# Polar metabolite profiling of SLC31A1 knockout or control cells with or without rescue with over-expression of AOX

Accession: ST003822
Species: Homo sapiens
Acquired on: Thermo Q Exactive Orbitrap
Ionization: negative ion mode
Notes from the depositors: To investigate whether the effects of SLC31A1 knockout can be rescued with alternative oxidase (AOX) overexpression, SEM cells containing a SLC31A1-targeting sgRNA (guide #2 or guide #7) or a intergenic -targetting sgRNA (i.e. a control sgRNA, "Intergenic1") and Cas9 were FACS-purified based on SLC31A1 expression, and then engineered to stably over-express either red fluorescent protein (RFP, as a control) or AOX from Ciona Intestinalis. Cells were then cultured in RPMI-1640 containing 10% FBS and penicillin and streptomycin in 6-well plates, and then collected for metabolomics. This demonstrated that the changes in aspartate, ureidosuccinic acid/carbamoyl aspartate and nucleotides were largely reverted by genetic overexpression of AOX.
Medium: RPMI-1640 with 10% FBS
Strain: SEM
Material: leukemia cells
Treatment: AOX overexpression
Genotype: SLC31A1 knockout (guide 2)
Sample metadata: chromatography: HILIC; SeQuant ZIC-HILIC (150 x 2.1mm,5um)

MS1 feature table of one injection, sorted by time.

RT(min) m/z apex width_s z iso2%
12.32 535.095 8.6e4 65 - -
12.32 112.999 7.6e4 342 - -
12.34 378.049 1.9e5 34 - -
12.35 449.058 2.1e5 65 1 -
12.35 533.079 1.5e5 43 - -
12.37 403.053 1.5e5 22 1 -
12.38 383.047 2.9e5 25 1 -
12.38 112.988 2.4e5 5 - -
12.38 405.068 1.7e5 54 1 -
12.38 463.074 9.8e4 18 - -
12.38 611.114 8.9e4 18 - -
12.40 249.025 1.9e5 14 - -
12.40 153.991 1.4e5 15 - -
12.40 199.008 1.3e5 72 - -
12.40 134.994 1.0e5 14 - -
12.40 356.027 9.1e4 17 - -
12.40 241.036 7.5e4 23 - -
12.43 87.009 5.1e5 212 - -
12.43 257.981 1.9e5 5 - -
12.43 197.979 1.0e5 6 - -
12.43 153.992 9.7e4 6 - -
12.45 341.073 1.5e5 18 - -
12.45 216.015 1.2e6 26 1 -
12.45 172.025 4.5e5 25 - -
12.45 141.019 2.1e5 46 - -
12.45 371.026 2.0e5 17 1 -
12.45 317.052 1.1e5 28 - -
12.47 312.037 3.6e5 17 - -
12.48 427.054 1.2e5 32 1 -
12.50 115.004 6.5e5 65 - -
12.50 257.982 1.6e5 5 - -
12.50 293.015 1.1e5 3 - -
12.50 392.048 1.0e5 3 - -
12.50 265.020 9.7e4 5 - -
12.50 391.032 9.7e4 3 - -
12.53 261.025 4.8e5 31 1 -
12.53 451.074 3.2e5 45 - -
12.53 229.977 2.4e5 66 - -
12.53 391.053 1.4e5 38 - -
12.53 437.058 1.2e5 29 - -
12.53 317.016 9.4e4 20 - -
12.58 361.042 6.9e5 15 - -
12.58 353.037 3.1e5 14 1 -
12.58 387.058 2.3e5 23 - -
12.58 309.047 1.6e5 29 1 -
12.58 339.046 1.5e5 14 - -
12.60 381.032 1.8e5 12 1 -
12.61 515.090 3.0e5 36 1 -
12.63 154.003 1.0e5 12 - -
12.63 567.123 8.4e4 15 1 -
12.66 579.029 1.3e5 11 - -
12.66 409.043 9.8e4 25 - -
12.68 231.051 1.3e5 21 - -
12.68 187.966 2.6e5 15 - -
12.68 153.990 8.3e4 5 - -
12.70 306.986 1.1e6 3 1 -
12.70 257.982 8.8e5 3 - -
12.70 259.986 1.7e5 6 - -
12.71 143.976 1.4e5 17 - -
12.71 369.009 1.2e5 15 - -
12.73 285.026 1.4e5 23 - -
12.79 128.035 7.7e5 12 - -
12.79 159.030 7.3e5 15 1 -
12.79 189.041 1.3e5 40 - -
12.79 345.059 1.1e5 11 - -
12.79 581.101 8.4e4 59 1 -
12.81 231.015 8.4e5 15 - -
12.81 169.015 6.9e5 19 - -
12.81 245.030 3.2e5 17 1 -
12.81 303.036 3.1e5 50 - -
12.81 162.894 1.2e5 40 - -
12.81 240.871 8.4e4 23 - -
12.81 154.004 7.8e4 22 - -
12.83 493.063 9.9e4 28 - -
12.84 187.025 3.0e5 19 - -
12.84 215.998 9.5e4 15 - -
12.86 219.015 2.8e5 23 - -
12.86 537.104 1.8e5 29 1 -
12.88 477.090 8.2e4 15 - -
12.89 157.014 2.6e5 23 - -
12.89 139.004 1.1e5 45 - -
12.89 379.033 7.8e4 11 - -
12.92 101.024 8.2e5 19 - -
12.92 128.035 7.5e5 23 - -
12.92 349.042 2.7e5 39 1 -
12.92 210.986 1.3e5 19 - -
12.92 185.112 8.7e4 342 - -
12.94 112.988 2.3e5 9 - -
12.94 379.015 1.1e5 11 1 -
12.94 297.047 9.8e4 19 1 -
12.94 124.988 9.7e4 17 - -
12.97 73.029 1.6e5 26 - -
12.99 591.085 8.1e4 27 - -
13.07 307.031 4.7e5 17 - -
13.10 367.053 2.5e5 34 1 -
13.10 292.978 1.5e5 18 1 -
13.10 140.983 1.5e5 14 - -
13.10 370.956 1.3e5 23 1 -
13.10 293.052 1.2e5 24 1 -
13.12 659.094 1.3e5 14 - -
13.12 306.986 8.7e5 3 1 -
13.12 89.024 7.2e5 40 - -
13.12 257.982 5.9e5 3 - -
13.12 365.037 3.9e5 3 1 -
13.12 207.015 1.6e5 6 - -
13.12 200.998 1.3e5 345 - -
13.12 373.023 1.3e5 3 - -
13.12 72.993 1.2e5 23 - -
13.12 391.033 1.1e5 3 - -
13.12 259.985 1.0e5 6 - -
13.12 123.056 8.9e4 341 - -
13.12 350.976 8.3e4 3 - -
13.12 175.032 7.9e4 12 - -
13.19 343.031 1.1e5 20 1 -
13.20 319.031 5.8e5 23 1 -
13.20 419.047 4.7e5 23 - -
13.22 373.042 3.1e5 17 - -
13.22 387.058 2.4e5 15 - -
13.27 257.982 1.7e5 3 - -
13.27 265.020 8.4e4 20 - -
13.28 467.069 8.8e4 88 - -
13.28 420.051 8.7e4 22 - -
13.33 128.035 8.1e5 60 - -
13.33 342.045 4.5e5 13 1 -
13.33 289.020 4.2e5 16 1 -
13.33 197.010 2.6e5 31 - -
13.33 159.528 1.9e5 12 - -
13.33 216.052 1.8e5 14 - -
13.33 345.059 1.4e5 14 - -
13.33 364.028 1.0e5 12 - -
13.33 424.036 8.7e4 10 1 -
13.35 240.052 5.0e5 11 1 -
13.35 533.079 1.4e5 24 1 -
13.35 487.073 1.0e5 18 - -
13.35 663.117 8.1e4 9 - -
13.35 433.063 1.9e5 67 - -
13.35 355.052 1.1e5 13 - -
13.35 146.046 9.9e4 45 - -
13.35 172.062 7.7e4 14 - -
13.38 435.079 2.4e5 70 - -
13.38 286.021 8.0e4 14 1 -
13.40 437.058 1.8e5 21 - -
13.40 275.041 1.5e6 17 1 2
13.40 227.020 2.0e5 31 - -
13.40 86.025 7.5e4 336 - -
13.42 479.068 2.1e5 88 1 -
13.50 257.982 4.6e5 4 - -
13.50 259.986 8.5e4 5 - -
13.53 331.031 3.9e5 64 1 -
13.53 273.025 2.1e5 19 - -
13.59 259.010 2.2e5 15 1 -
13.61 91.022 3.7e5 357 - -
13.66 393.032 1.4e5 16 - -
13.69 285.026 1.9e5 20 1 -
13.69 170.010 1.3e5 130 - -
13.79 271.010 1.7e5 17 1 -
13.82 359.063 1.2e5 20 - -
13.87 89.024 7.0e5 36 - -
13.90 275.041 6.9e5 14 1 2
13.90 541.068 1.3e5 17 1 -
14.02 214.000 4.2e5 98 - -
14.02 232.925 1.1e5 29 - -
14.08 178.060 1.2e5 23 - -
14.10 131.083 5.6e5 22 1 -
14.10 254.982 1.5e5 15 1 -
14.10 235.079 8.8e4 20 - -
14.13 183.113 7.5e5 23 - -
14.13 195.087 2.5e5 26 - -
14.15 445.063 9.3e4 23 - -
14.18 116.929 3.2e5 74 - -
14.18 138.094 1.5e5 23 - -
14.28 257.982 1.4e6 3 - -
14.28 364.992 3.5e5 3 1 -
14.28 319.049 3.1e5 5 - -
14.28 351.058 2.8e5 3 - -
14.28 259.986 2.5e5 3 - -
14.28 373.041 2.1e5 3 - -
14.28 367.053 1.3e5 3 - -
14.28 426.023 1.0e5 3 - -
14.28 339.058 1.0e5 3 - -
14.28 260.993 9.2e4 6 - -
14.28 276.988 9.0e4 3 - -
14.28 334.049 8.6e4 3 - -
14.28 341.074 7.7e4 3 - -
14.28 175.033 8.0e4 11 - -
14.33 118.999 1.1e5 20 - -
14.41 194.906 3.5e5 113 - -
14.43 507.063 1.2e5 33 - -
14.46 89.024 6.4e5 12 - -
14.49 373.042 1.2e5 13 - -
14.49 384.004 9.6e4 16 - -
14.49 272.883 8.5e4 22 - -
14.64 168.984 1.0e5 23 - -
14.67 258.921 1.8e5 232 - -
14.67 198.955 1.2e5 282 - -
14.67 366.971 1.1e5 25 1 -
14.67 167.976 8.7e4 17 - -
14.67 432.943 7.6e4 18 - -
14.69 378.989 1.1e5 20 1 -
14.69 322.981 1.1e5 24 - -
